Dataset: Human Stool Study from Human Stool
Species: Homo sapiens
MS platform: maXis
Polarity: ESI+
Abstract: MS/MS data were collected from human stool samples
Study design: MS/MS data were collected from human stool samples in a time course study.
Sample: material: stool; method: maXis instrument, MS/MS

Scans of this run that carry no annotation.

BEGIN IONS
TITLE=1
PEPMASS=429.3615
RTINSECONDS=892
109.0976 5
137.0929 5
149.0931 11
159.1098 6
163.1069 12
164.0761 16
165.0873 100
166.0909 7
175.1084 5
177.0854 14
188.1129 5
191.1013 15
205.1163 14
219.1315 5
247.1619 4
261.1799 6
345.2756 5
429.3617 14
END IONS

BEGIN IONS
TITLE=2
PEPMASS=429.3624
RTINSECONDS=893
136.0859 4
137.0925 5
149.0929 8
163.1079 12
164.0799 18
165.0875 100
166.0905 15
175.1074 4
177.0870 15
177.1235 4
187.1069 4
191.1024 12
201.1230 4
205.1174 16
219.1311 7
233.1483 3
429.3623 9
END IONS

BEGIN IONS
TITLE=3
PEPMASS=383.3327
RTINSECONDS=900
123.1174 5
137.0015 5
184.1646 5
186.1097 7
187.1188 86
188.1229 10
189.1286 7
193.1130 6
199.1208 10
201.1671 6
212.1336 6
214.2428 9
315.2392 6
319.8510 7
341.2533 5
368.3112 9
381.3200 16
383.3335 100
END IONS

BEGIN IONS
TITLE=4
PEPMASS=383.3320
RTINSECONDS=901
49.9738 10
121.1012 9
169.0221 8
184.9910 9
186.1104 10
187.1197 63
188.1180 15
190.1688 8
200.1257 9
211.1151 10
213.1372 10
225.1341 8
237.2618 8
313.2520 13
368.3034 10
369.3180 9
381.3162 23
383.3325 100
END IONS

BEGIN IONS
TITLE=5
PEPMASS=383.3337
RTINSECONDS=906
174.1117 4
186.1115 4
187.1189 90
188.1212 10
199.1179 6
200.1261 3
213.1326 6
368.3102 9
369.3166 3
383.3332 100
END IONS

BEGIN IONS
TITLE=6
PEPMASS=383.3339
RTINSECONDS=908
174.1127 5
186.1109 5
187.1189 79
188.1226 11
199.1183 6
200.1249 6
213.1351 5
214.1393 3
368.3114 9
369.3140 3
383.3335 100
END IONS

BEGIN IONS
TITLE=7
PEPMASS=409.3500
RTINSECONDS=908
123.1067 6
131.0740 5
173.1081 9
174.1169 5
185.1031 9
187.1185 54
188.1195 14
199.1185 5
200.1274 9
214.1391 6
228.2289 6
253.0360 6
343.2065 6
343.3428 6
388.9945 5
394.3219 10
407.7670 6
409.3505 100
END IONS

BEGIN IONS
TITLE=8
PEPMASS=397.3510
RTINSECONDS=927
139.0106 8
152.9946 8
172.1229 9
174.1085 14
184.9896 8
187.1195 69
199.1228 8
200.1324 8
207.0697 9
215.0511 8
229.0657 7
324.2802 8
361.2704 7
379.2997 7
382.3308 13
384.3337 15
395.3397 9
397.3520 100
END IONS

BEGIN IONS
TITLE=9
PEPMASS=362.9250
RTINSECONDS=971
90.9729 10
90.9888 20
158.9630 100
161.1040 11
162.1932 10
175.1265 11
176.1327 11
184.8853 9
202.9368 9
226.9503 54
226.9882 11
227.0193 11
227.9506 9
231.1005 11
268.2922 11
292.1308 9
360.3646 10
361.1424 12
END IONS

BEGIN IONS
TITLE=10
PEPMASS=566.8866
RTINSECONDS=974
95.0869 7
102.0722 6
133.0860 17
158.9637 49
166.0906 9
177.1106 8
184.8977 6
188.1060 6
208.0803 6
219.9168 6
226.9507 100
227.9556 11
252.8779 11
254.2720 6
294.9270 11
296.8623 6
393.1977 6
543.3055 6
END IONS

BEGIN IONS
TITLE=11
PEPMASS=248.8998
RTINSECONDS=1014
98.9843 15
109.9777 11
113.9625 28
113.9861 11
115.9604 100
117.9983 10
124.0884 11
125.9609 11
131.9742 14
133.9696 27
162.0092 11
184.9385 11
190.9154 14
201.0422 10
209.9483 10
216.9417 16
226.9486 11
231.8697 11
END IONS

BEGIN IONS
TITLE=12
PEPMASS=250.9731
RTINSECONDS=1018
61.9419 10
74.9375 9
113.9674 23
115.9605 100
117.9600 12
117.9831 11
117.9982 10
133.9731 28
153.0240 9
167.9249 10
171.9144 9
188.8678 9
190.9112 10
192.9904 9
193.8917 9
203.9347 12
211.8686 9
237.9259 11
END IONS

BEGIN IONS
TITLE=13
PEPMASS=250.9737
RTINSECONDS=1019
95.0736 13
99.9628 13
99.9893 15
113.9660 36
114.9653 21
115.9601 100
116.9791 13
117.9621 18
133.9712 40
146.9699 20
167.9118 16
185.9248 21
201.8733 18
202.8781 13
208.9449 22
228.9037 18
230.9231 13
243.8810 16
END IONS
